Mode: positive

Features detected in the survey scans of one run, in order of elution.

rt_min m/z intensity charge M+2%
0.08 257.979 6.7e3 - -
0.11 236.995 4.4e3 - -
0.12 220.166 4.9e3 - -
0.16 177.950 7.6e3 - -
0.18 257.979 7.2e3 - -
0.18 239.966 4.7e3 1 -
0.23 279.092 7.1e3 - -
0.24 218.977 4.9e3 - -
0.25 231.907 5.5e3 - -
0.25 236.999 4.6e3 - -
0.26 232.927 6.4e3 - -
0.26 257.975 7.0e3 - -
0.27 139.986 9.2e3 - -
0.27 295.120 1.4e4 1 57
0.27 305.149 8.0e3 - -
0.28 220.026 6.5e3 - -
0.29 146.164 3.8e4 1 -
0.29 112.111 3.0e4 1 -
0.29 208.086 4.4e3 - -
0.30 257.979 2.1e4 - -
0.30 187.057 2.8e4 1 15
0.30 239.966 2.0e4 - -
0.30 245.234 8.9e3 - -
0.30 145.006 8.7e3 - -
0.30 168.024 8.1e3 - -
0.30 204.046 5.5e3 - -
0.30 186.035 5.3e3 - -
0.31 243.999 3.7e4 - -
0.31 151.034 3.1e4 1 14
0.31 82.013 3.1e4 - -
0.31 169.045 1.9e4 - -
0.31 255.942 1.9e4 - -
0.31 95.059 1.9e4 - -
0.31 146.028 1.5e4 - -
0.31 126.997 9.8e3 - -
0.31 323.093 9.1e3 - -
0.31 168.565 8.2e3 - -
0.31 216.950 7.2e3 - -
0.31 341.103 6.7e3 - -
0.31 200.973 6.1e3 - -
0.31 159.561 5.8e3 - -
0.31 178.121 4.7e3 - -
0.31 83.014 4.4e3 - -
0.31 109.075 3.1e4 - -
0.31 198.941 2.2e4 - -
0.31 126.101 2.0e4 1 -
0.31 342.100 7.5e3 - -
0.31 73.530 6.7e3 - -
0.32 299.041 1.6e4 - -
0.32 262.140 9.0e3 - -
0.32 309.166 6.6e3 - -
0.32 169.094 1.6e4 - -
0.32 422.968 9.9e3 - -
0.32 540.972 9.7e3 - -
0.33 510.955 3.7e4 - -
0.33 291.014 3.5e4 - -
0.33 336.845 3.2e4 - -
0.33 304.895 2.1e4 - -
0.33 376.975 2.0e4 - -
0.33 236.070 1.8e4 - -
0.33 361.001 1.6e4 - -
0.33 391.115 1.5e4 - -
0.33 189.159 1.5e4 - -
0.33 209.049 1.1e4 - -
0.33 322.869 1.1e4 - -
0.33 662.906 9.7e3 - -
0.33 200.040 9.6e3 - -
0.33 178.058 8.4e3 - -
0.33 472.822 8.4e3 - -
0.33 327.052 7.1e3 - -
0.33 710.989 7.0e3 - -
0.33 526.929 3.3e4 - -
0.33 358.837 3.0e4 - -
0.33 390.950 2.8e4 - -
0.33 526.763 2.7e4 - -
0.33 306.988 2.6e4 - -
0.33 292.848 2.5e4 - -
0.33 342.862 2.4e4 - -
0.33 562.804 2.4e4 - -
0.33 387.009 2.3e4 - -
0.33 512.787 2.2e4 - -
0.33 219.083 2.0e4 - -
0.33 124.922 2.0e4 - -
0.33 428.824 1.9e4 - -
0.33 242.926 1.8e4 - -
0.33 475.080 1.6e4 - -
0.33 188.175 1.6e4 - -
0.33 462.865 1.5e4 - -
0.33 233.987 1.3e4 - -
0.33 626.864 1.3e4 - -
0.33 367.964 1.3e4 - -
0.33 458.939 1.0e4 - -
0.33 612.887 9.8e3 - -
0.33 487.110 9.0e3 - -
0.33 528.927 8.5e3 - -
0.33 171.148 6.7e3 - -
0.33 503.082 5.7e3 - -
0.34 402.983 2.5e4 - -
0.34 319.019 1.3e4 - -
0.34 197.101 9.4e3 - -
0.34 179.090 7.4e3 - -
0.34 196.877 2.7e4 - -
0.34 196.048 1.5e4 - -
0.34 156.885 5.7e3 - -
0.35 162.954 1.8e4 - -
0.35 203.931 1.4e4 - -
0.35 217.937 1.3e4 - -
0.35 263.012 6.5e3 - -
0.35 189.134 2.6e4 - -
0.35 369.028 2.6e4 - -
0.35 332.959 2.6e4 - -
0.35 185.959 2.2e4 - -
0.35 169.986 1.3e4 - -
0.35 366.905 1.2e4 - -
0.35 157.107 1.0e4 - -
0.35 337.174 1.0e4 - -
0.35 353.054 9.9e3 - -
0.35 399.147 8.8e3 1 -
0.35 532.004 7.9e3 - -
0.35 333.183 7.7e3 - -
0.35 516.030 6.9e3 - -
0.35 497.928 6.4e3 - -
0.35 514.343 5.0e3 - -
0.35 250.096 4.5e3 - -
0.35 631.872 4.3e3 - -
0.35 341.989 4.3e3 - -
0.36 367.143 3.8e4 - -
0.36 241.032 3.3e4 - -
0.36 124.999 1.8e4 - -
0.36 414.001 1.4e4 - -
0.36 435.991 1.0e4 - -
0.36 391.190 9.5e3 - -
0.36 326.027 6.5e3 - -
0.36 472.058 4.6e3 - -
0.36 301.189 4.5e3 - -
0.36 86.094 4.3e3 - -
0.36 159.076 3.6e4 - -
0.36 284.081 2.4e4 - -
0.36 511.100 2.0e4 1 -
0.36 126.022 2.0e4 - -
0.36 304.162 1.7e4 - -
0.36 298.994 1.6e4 - -
0.36 102.054 1.5e4 - -
0.36 283.020 1.4e4 - -
0.36 234.097 6.8e3 - -
0.36 908.273 6.5e3 - -
0.36 320.975 5.5e3 - -
0.36 409.002 5.3e3 - -
0.36 336.950 5.1e3 - -
0.36 313.053 4.6e3 - -
0.36 402.966 4.5e3 - -
0.36 549.054 4.4e3 - -
0.37 340.021 1.9e4 - -
0.37 324.049 1.2e4 - -
0.37 344.087 1.0e4 - -
0.37 383.080 7.9e3 - -
0.37 381.963 5.7e3 - -
0.37 408.034 5.6e3 - -
0.37 433.212 4.8e3 - -
0.37 377.977 4.6e3 - -
0.37 292.108 3.2e4 - -
0.37 261.104 2.1e4 - -
0.37 214.090 2.0e4 - -
0.37 262.103 1.9e4 - -
0.37 114.065 1.5e4 - -
0.37 746.218 1.2e4 1 -
0.37 310.115 1.2e4 - -
0.37 300.059 1.2e4 - -
0.37 178.142 1.1e4 - -
0.37 730.244 9.6e3 - -
0.37 316.994 7.3e3 - -
0.37 528.175 4.9e3 - -
0.37 322.036 4.5e3 - -
0.38 348.072 3.2e4 1 -
0.38 288.246 2.4e4 - -
0.38 274.093 2.2e4 - -
0.38 264.118 2.0e4 - -
0.38 487.035 1.9e4 - -
0.38 332.096 1.8e4 - -
0.38 138.055 1.6e4 - -
0.38 503.010 1.4e4 - -
0.38 158.128 1.4e4 - -
0.38 370.073 1.3e4 - -
0.38 205.082 1.1e4 - -
0.38 352.063 8.7e3 - -
0.38 584.167 8.5e3 1 -
0.38 171.148 8.4e3 - -
0.38 590.065 5.0e3 - -
0.38 612.054 4.8e3 - -
0.38 568.183 4.8e3 - -
0.38 524.993 4.7e3 - -
0.38 628.026 4.3e3 - -
0.38 427.310 3.1e4 - -
0.38 260.172 2.4e4 - -
0.38 369.252 1.6e4 1 -
0.38 308.092 1.6e4 - -
0.38 228.978 1.1e4 - -
0.38 102.090 9.6e3 - -
0.38 244.082 9.4e3 - -
0.38 563.025 7.8e3 - -
0.38 422.110 6.4e3 - -
0.38 70.063 4.9e3 - -
0.38 251.993 4.3e3 - -
0.39 317.195 3.8e4 - -
0.39 867.247 2.1e4 1 -
0.39 374.218 1.9e4 - -
0.39 362.015 1.6e4 - -
0.39 416.225 1.4e4 - -
0.39 345.213 1.2e4 - -
0.39 329.193 1.1e4 1 -
0.39 403.088 1.0e4 - -
0.39 333.142 9.7e3 - -
0.39 192.122 9.5e3 - -
0.39 272.173 9.0e3 - -
0.39 546.304 7.2e3 - -
0.39 488.263 6.9e3 - -
0.39 803.161 6.8e3 - -
0.39 432.235 6.6e3 - -
0.39 415.051 6.3e3 - -
0.39 359.202 5.0e3 - -
0.39 301.044 4.9e3 - -
0.39 174.110 4.7e3 - -
0.39 391.151 4.6e3 - -
0.39 273.653 4.4e3 - -
0.40 158.026 3.4e4 - -
0.40 327.070 3.0e4 - -
0.40 188.127 2.9e4 - -
0.40 517.264 2.8e4 1 -
0.40 361.185 2.3e4 - -
0.40 194.048 2.3e4 - -
0.40 246.093 2.3e4 - -
0.40 112.049 2.3e4 - -
0.40 371.115 2.2e4 - -
0.40 851.273 1.6e4 - -
0.40 125.069 1.5e4 - -
0.40 360.226 1.4e4 - -
0.40 324.057 1.4e4 - -
0.40 245.112 1.3e4 - -
0.40 375.218 1.3e4 - -
0.40 136.060 1.3e4 - -
0.40 306.128 1.2e4 - -
0.40 276.120 1.1e4 - -
0.40 334.127 1.1e4 - -
0.40 187.108 1.1e4 - -
0.40 363.191 1.1e4 - -
0.40 346.042 1.1e4 - -
0.40 173.092 1.0e4 - -
0.40 386.241 9.7e3 - -
0.40 388.229 8.9e3 - -
0.40 353.094 8.9e3 2 -
0.40 343.211 8.8e3 - -
0.40 314.083 8.8e3 - -
0.40 170.073 8.2e3 - -
0.40 542.371 8.2e3 - -
0.40 331.209 8.1e3 - -
0.40 441.114 8.0e3 - -
0.40 139.086 7.5e3 - -
0.40 282.119 7.1e3 - -
0.40 390.083 6.6e3 - -
0.40 430.239 6.5e3 - -
0.40 373.218 6.5e3 - -
0.40 357.249 6.0e3 - -
0.40 303.204 5.7e3 - -
0.40 499.121 5.2e3 - -
0.40 152.056 4.9e3 - -
0.40 315.202 4.9e3 - -
0.40 418.237 4.8e3 - -
0.40 392.136 4.7e3 - -
0.40 403.235 4.4e3 - -
0.40 146.026 2.5e4 - -
0.40 172.132 1.1e4 - -
0.40 228.081 1.0e4 - -
0.40 431.239 7.0e3 - -
0.40 259.134 6.2e3 - -
0.40 234.908 6.2e3 - -
0.40 100.020 5.6e3 - -
0.40 316.103 5.4e3 - -
0.40 364.138 5.1e3 - -
0.40 166.085 5.0e3 - -
0.40 402.239 4.9e3 - -
0.40 426.254 4.4e3 - -
0.41 405.214 1.6e4 - -
0.41 204.380 1.0e4 - -
0.41 275.933 6.1e3 - -
0.41 283.985 4.6e3 - -
0.42 254.011 6.0e3 - -
0.42 193.930 1.0e4 - -
0.42 175.255 6.4e3 - -
0.42 275.936 5.6e3 - -
0.43 161.978 1.0e4 - -
0.43 279.096 7.5e3 - -
0.43 147.112 5.9e3 - -
0.44 136.930 2.9e4 - -
0.44 292.200 6.8e3 1 -
0.44 218.151 4.6e3 - -
0.44 223.965 4.3e3 - -
0.44 265.023 9.7e3 - -
0.45 236.070 1.1e4 - -
0.45 204.996 1.0e4 - -
0.46 195.968 2.1e4 - -
0.46 218.983 1.3e4 - -
0.46 179.989 5.3e3 - -
0.46 169.034 4.3e3 - -
0.46 646.045 6.7e3 1 -
0.47 223.962 4.8e3 - -
0.47 112.006 4.4e3 - -
0.47 270.952 9.2e3 - -
0.48 236.073 1.1e4 - -
0.48 172.975 5.8e3 - -
0.49 128.949 1.6e4 - -
0.51 156.041 8.4e3 - -
0.51 142.975 6.1e3 - -
0.52 192.032 8.1e3 - -
0.52 246.090 6.5e3 - -
0.52 159.968 5.8e3 - -
0.52 316.055 3.3e4 - -
0.52 141.000 2.2e4 - -
0.52 273.955 1.5e4 - -
0.52 280.093 7.9e3 - -
0.52 167.012 4.6e3 - -
0.53 160.133 1.2e4 - -
0.53 125.070 9.4e3 - -
0.53 279.092 7.1e3 - -
0.53 247.041 1.6e4 - -
0.53 202.038 1.3e4 - -
0.53 646.034 4.4e3 - -
0.53 653.102 4.3e3 - -
0.54 434.118 1.3e4 2 -
0.54 263.012 1.2e4 - -
0.54 210.019 8.3e3 - -
0.54 851.257 7.6e3 1 -
0.54 334.123 6.9e3 1 -
0.54 327.064 3.4e4 - -
0.54 112.050 2.9e4 - -
0.54 205.100 2.4e4 - -
0.54 371.112 2.0e4 - -
0.54 196.986 1.8e4 - -
0.54 361.183 1.8e4 1 -
0.54 186.112 1.7e4 - -
0.54 515.143 1.2e4 2 -
0.54 277.032 9.1e3 - -
0.54 392.128 8.2e3 - -
0.54 346.038 6.9e3 - -
0.54 304.159 6.6e3 - -
0.54 150.980 5.7e3 - -
0.54 211.105 4.8e3 - -
0.54 517.260 4.8e3 - -
0.55 262.127 2.5e4 1 -
0.55 324.057 1.5e4 - -
0.55 368.988 7.0e3 - -
0.55 427.093 6.6e3 - -
0.55 362.007 5.9e3 - -
0.55 192.158 5.3e3 - -
0.55 223.005 4.7e3 - -
0.55 237.027 3.7e4 - -
0.55 226.961 3.3e4 - -
0.55 110.975 3.1e4 - -
0.55 188.022 2.2e4 - -
0.55 309.049 2.1e4 1 -
0.55 173.011 1.0e4 - -
0.55 154.034 8.3e3 - -
0.55 596.169 6.3e3 1 -
0.55 260.043 6.1e3 - -
0.55 405.198 5.0e3 - -
0.55 293.071 4.7e3 - -
0.55 248.062 4.6e3 - -
0.56 152.002 3.3e4 1 -
0.56 113.963 3.2e4 1 5
0.56 170.012 2.9e4 - -
0.56 128.986 2.3e4 - -
0.56 136.024 2.2e4 - -
0.56 297.013 8.1e3 - -
0.56 316.988 6.9e3 - -
0.56 252.988 4.9e3 - -
0.56 146.995 4.5e3 - -
0.56 185.028 4.3e3 - -
0.56 346.997 1.8e4 - -
0.56 145.049 8.0e3 - -
0.56 204.380 5.1e3 - -
0.57 441.108 8.3e3 - -
0.57 393.002 6.2e3 - -
0.57 365.004 4.4e3 - -
0.57 377.025 4.4e3 - -
0.57 96.044 1.3e4 - -
0.57 302.970 7.0e3 - -
0.58 337.055 7.9e3 - -
0.58 249.049 6.3e3 - -
0.58 87.025 5.7e3 - -
0.58 80.049 4.3e3 - -
0.58 406.140 4.3e3 - -
0.59 324.043 3.0e4 1 5
0.59 300.010 9.1e3 - -
0.59 249.046 5.8e3 - -
0.59 313.052 5.8e3 - -
0.59 283.034 4.5e3 - -
0.60 317.537 4.5e3 - -
0.60 311.030 3.5e4 1 -
0.60 374.025 3.3e4 1 4
0.60 193.003 3.2e4 - -
0.60 409.001 3.2e4 - -
